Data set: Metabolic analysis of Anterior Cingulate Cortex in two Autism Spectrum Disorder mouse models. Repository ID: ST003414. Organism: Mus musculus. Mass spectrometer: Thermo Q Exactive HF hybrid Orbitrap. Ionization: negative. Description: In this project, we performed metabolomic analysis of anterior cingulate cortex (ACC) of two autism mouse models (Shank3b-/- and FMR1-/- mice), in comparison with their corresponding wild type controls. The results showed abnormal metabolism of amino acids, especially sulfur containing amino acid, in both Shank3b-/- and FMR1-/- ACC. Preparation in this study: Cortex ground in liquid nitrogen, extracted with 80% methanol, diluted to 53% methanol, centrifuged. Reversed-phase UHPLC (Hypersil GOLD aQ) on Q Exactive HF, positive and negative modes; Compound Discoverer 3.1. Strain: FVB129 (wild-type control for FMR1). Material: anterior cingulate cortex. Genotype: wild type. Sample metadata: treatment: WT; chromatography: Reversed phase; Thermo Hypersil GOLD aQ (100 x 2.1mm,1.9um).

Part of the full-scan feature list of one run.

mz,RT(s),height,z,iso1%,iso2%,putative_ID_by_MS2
341.180,862,2.4e6,1,20,-,C18H29O4S-
227.202,863,2.1e8,1,16,1,
271.228,863,2.0e7,1,17,-,
549.402,863,3.7e6,1,35,9,
325.217,863,3.2e6,1,25,-,
568.269,864,5.2e7,1,31,6,
619.290,864,1.6e7,1,32,8,
301.218,864,1.3e7,1,23,3,C20H29O2-
410.238,864,1.1e7,1,25,4,
685.209,864,2.1e6,1,46,-,
552.332,864,1.7e6,1,27,-,
299.260,864,1.1e6,-,-,-,
684.210,864,1.1e6,-,-,-,
555.274,865,5.3e6,1,29,6,
345.211,865,1.4e6,-,-,-,
277.218,866,2.6e7,1,19,2,
544.269,866,1.4e6,1,32,-,
524.279,867,6.4e7,1,30,6,
399.170,867,7.6e6,1,25,9,
459.192,867,3.7e6,1,26,12,
531.274,867,2.0e6,1,27,-,
343.141,867,1.9e6,1,26,-,
303.234,867,1.1e6,-,-,-,
500.279,869,2.7e7,1,27,5,
265.218,869,1.9e6,-,-,-,
626.348,870,7.5e6,1,34,7,
602.348,872,8.7e6,1,32,7,
476.279,872,1.1e6,1,27,-,LPE 18:2; C23H44NO7P [M-H]-
335.221,873,1.2e6,-,-,-,
253.218,873,2.4e8,1,18,1,
297.244,873,2.4e7,1,20,2,
575.418,873,6.2e6,1,39,11,
299.260,873,2.3e6,-,-,-,
307.228,874,7.0e6,1,22,-,
473.207,874,1.1e6,-,-,-,
337.206,875,3.7e7,1,17,-,
413.186,875,3.8e6,1,27,11,
578.348,875,2.0e6,1,30,-,
437.131,875,2.0e6,1,26,-,
339.200,876,1.7e8,1,21,3,
439.126,876,1.1e7,1,31,5,
342.266,876,1.4e6,-,-,-,
701.353,876,1.3e6,1,30,-,
223.029,876,1.3e6,-,-,-,
419.228,876,1.2e6,-,-,-,
427.159,877,2.6e6,1,32,-,
379.216,877,2.6e6,1,25,-,
383.221,877,1.6e6,-,-,-,
571.290,878,1.5e7,1,27,6,LPI 16:0; C25H49O12P [M-H]-
433.258,878,8.7e6,1,26,-,
655.475,878,7.3e6,1,50,-,
432.262,878,3.8e6,-,-,-,
409.236,878,3.5e6,1,25,-,
693.441,878,3.1e6,1,58,24,
677.457,878,2.3e6,1,40,-,C44H62NaO4-
362.238,878,1.9e6,1,33,-,
355.195,878,1.8e6,1,29,-,C19H31O4S-
707.458,878,1.3e6,1,50,-,
875.647,878,1.1e6,1,82,-,
504.195,878,1.1e6,-,-,-,
327.233,879,1.2e9,1,24,3,
649.434,879,4.2e7,1,51,15,C37H61O9-
283.244,879,1.2e7,1,26,-,
554.347,879,8.8e6,-,-,-,
663.450,879,4.7e6,1,49,16,
822.568,879,2.2e6,1,42,-,
271.228,879,2.0e6,-,-,-,C16H31O3-
631.475,880,5.1e6,1,43,-,
772.531,880,2.1e6,1,56,-,C45H76NO7P [M-H]-
653.458,880,1.9e6,-,-,-,
552.295,880,1.1e6,-,-,-,
381.214,880,1.3e8,1,22,6,
241.218,880,4.6e7,1,16,-,
321.193,880,3.2e7,1,18,7,
483.274,880,3.2e6,1,17,-,
367.198,880,2.5e6,-,-,-,
798.568,880,2.3e6,-,-,-,
365.200,880,2.2e6,-,-,-,
563.418,880,2.0e6,1,38,-,
427.202,880,1.4e6,-,-,-,
304.140,881,4.9e6,-,-,-,
669.442,881,4.2e6,1,37,14,
421.118,881,3.1e6,1,33,-,
100.934,881,2.6e6,-,-,-,
304.841,881,2.1e6,-,-,-,
683.457,881,1.5e6,1,41,-,
479.195,881,1.5e6,-,-,-,
724.415,881,1.3e6,-,-,-,
723.470,881,1.2e6,1,39,-,
357.170,881,1.1e6,-,-,-,
303.233,882,2.6e9,1,22,2,
625.434,882,9.3e7,1,44,13,
381.232,882,2.3e7,1,16,-,
607.474,882,1.8e7,1,44,11,
639.450,882,8.8e6,1,43,16,
629.457,882,6.2e6,1,50,-,
385.236,882,5.2e6,1,28,-,
403.159,882,4.3e6,1,33,-,
259.243,882,3.9e6,1,18,-,
301.393,882,2.7e6,-,-,-,
